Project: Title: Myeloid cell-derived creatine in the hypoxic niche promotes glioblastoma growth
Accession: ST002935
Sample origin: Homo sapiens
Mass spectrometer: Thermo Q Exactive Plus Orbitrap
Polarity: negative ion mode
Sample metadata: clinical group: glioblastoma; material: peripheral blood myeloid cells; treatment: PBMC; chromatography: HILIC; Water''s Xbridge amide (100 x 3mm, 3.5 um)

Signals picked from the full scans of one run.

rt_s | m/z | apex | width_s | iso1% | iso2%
288 | 82.0301 | 5.6e4 | 208 | - | -
288 | 197.0932 | 2.9e4 | 54 | - | -
288 | 328.9006 | 2.6e4 | 46 | - | -
288 | 136.8631 | 1.9e4 | 16 | - | -
288 | 277.0074 | 1.7e4 | 18 | - | -
288 | 303.0483 | 1.7e4 | 10 | - | -
290 | 184.8317 | 3.0e4 | 35 | - | -
290 | 268.9015 | 3.0e4 | 33 | - | -
290 | 115.0514 | 2.0e4 | 19 | - | -
290 | 287.9116 | 2.0e4 | 17 | - | -
290 | 192.9673 | 1.6e4 | 29 | - | -
290 | 113.0486 | 1.5e4 | 15 | - | -
290 | 125.0245 | 1.4e4 | 15 | - | -
292 | 182.9887 | 1.8e4 | 43 | - | -
294 | 156.9978 | 1.5e5 | 25 | - | -
294 | 96.0091 | 4.7e4 | 142 | - | -
294 | 86.0251 | 4.0e4 | 181 | - | -
294 | 72.9932 | 3.6e4 | 31 | - | -
294 | 169.8339 | 2.9e4 | 17 | - | -
294 | 339.2005 | 2.5e4 | 19 | - | -
294 | 343.2855 | 1.9e4 | 23 | - | -
294 | 116.0739 | 1.6e4 | 15 | - | -
296 | 227.2018 | 4.2e4 | 25 | - | -
296 | 159.0663 | 2.9e4 | 25 | - | -
296 | 136.9993 | 2.3e4 | 29 | - | -
296 | 112.8960 | 1.9e4 | 35 | - | -
296 | 87.0202 | 1.7e4 | 27 | - | -
296 | 305.0233 | 1.7e4 | 13 | - | -
296 | 71.9914 | 1.6e4 | 17 | - | -
298 | 119.0178 | 1.6e5 | 11 | - | -
298 | 417.0258 | 7.2e4 | 96 | - | -
298 | 222.0441 | 3.2e4 | 15 | - | -
298 | 119.0436 | 3.1e4 | 66 | - | -
298 | 190.9704 | 2.9e4 | 39 | - | -
298 | 258.0257 | 2.3e4 | 8 | - | -
298 | 60.0295 | 2.1e4 | 87 | - | -
298 | 151.0401 | 2.0e4 | 31 | - | -
300 | 145.0507 | 7.3e4 | 17 | - | -
300 | 100.0039 | 4.1e4 | 54 | - | -
300 | 232.9249 | 3.1e4 | 56 | - | -
300 | 129.0922 | 2.8e4 | 13 | - | -
300 | 335.0517 | 2.7e4 | 40 | - | -
300 | 167.8367 | 2.4e4 | 31 | - | -
300 | 194.9886 | 2.3e4 | 36 | - | -
300 | 136.0405 | 1.9e4 | 41 | - | -
302 | 391.9780 | 3.6e4 | 118 | - | -
302 | 285.1262 | 3.5e4 | 29 | - | -
302 | 123.9020 | 3.4e4 | 106 | - | -
302 | 141.0112 | 2.9e4 | 13 | - | -
302 | 299.0056 | 2.1e4 | 27 | - | -
302 | 219.0070 | 2.1e4 | 33 | - | -
304 | 119.0306 | 2.3e5 | 50 | - | -
304 | 91.0303 | 5.4e4 | 79 | - | -
304 | 230.9234 | 3.3e4 | 79 | - | -
304 | 269.2487 | 3.2e4 | 99 | - | -
304 | 328.9593 | 2.5e4 | 52 | - | -
306 | 65.0144 | 1.7e5 | 191 | - | -
306 | 119.0008 | 9.4e4 | 19 | - | -
306 | 118.0300 | 2.6e4 | 126 | - | -
306 | 193.0094 | 2.0e4 | 37 | - | -
306 | 93.3479 | 1.7e4 | 89 | - | -
307 | 60.0199 | 5.2e4 | 21 | - | -
307 | 174.9069 | 4.8e4 | 23 | - | -
307 | 140.9862 | 3.8e4 | 81 | - | -
307 | 110.0359 | 3.7e4 | 100 | - | -
307 | 256.9661 | 2.8e4 | 37 | - | -
307 | 303.0486 | 2.2e4 | 31 | - | -
307 | 171.0775 | 1.3e4 | 17 | - | -
309 | 117.0751 | 7.0e4 | 202 | - | -
309 | 165.8945 | 3.1e4 | 15 | - | -
309 | 136.8775 | 2.9e4 | 17 | - | -
309 | 83.0241 | 2.5e4 | 15 | - | -
309 | 116.0694 | 2.3e4 | 15 | - | -
309 | 124.9994 | 2.0e4 | 44 | - | -
311 | 140.9194 | 1.7e5 | 19 | - | -
311 | 252.9353 | 1.3e5 | 19 | - | -
311 | 254.8822 | 1.2e5 | 15 | - | -
311 | 216.9538 | 7.6e4 | 15 | - | -
311 | 176.9048 | 4.9e4 | 17 | - | -
311 | 398.0322 | 3.3e4 | 69 | - | -
311 | 163.8966 | 2.7e4 | 17 | - | -
311 | 315.2546 | 2.5e4 | 8 | - | -
311 | 214.7831 | 2.2e4 | 15 | - | -
311 | 117.0388 | 1.8e4 | 31 | - | -
313 | 252.8841 | 1.4e5 | 13 | - | -
313 | 254.9334 | 1.4e5 | 19 | - | -
313 | 131.0714 | 8.4e4 | 39 | - | -
313 | 218.9518 | 8.3e4 | 17 | - | -
313 | 178.8153 | 4.9e4 | 11 | - | -
313 | 152.8514 | 4.1e4 | 12 | - | -
313 | 294.9314 | 3.9e4 | 13 | - | -
313 | 127.0401 | 3.7e4 | 31 | - | -
313 | 154.8494 | 3.6e4 | 17 | - | -
313 | 296.9292 | 2.8e4 | 15 | - | -
313 | 74.0330 | 2.4e4 | 13 | - | -
313 | 176.8959 | 2.1e4 | 12 | - | -
313 | 163.9353 | 2.0e4 | 12 | - | -
313 | 120.0165 | 1.9e4 | 16 | - | -
313 | 155.0828 | 1.7e4 | 17 | - | -
313 | 131.9570 | 1.3e4 | 14 | - | -
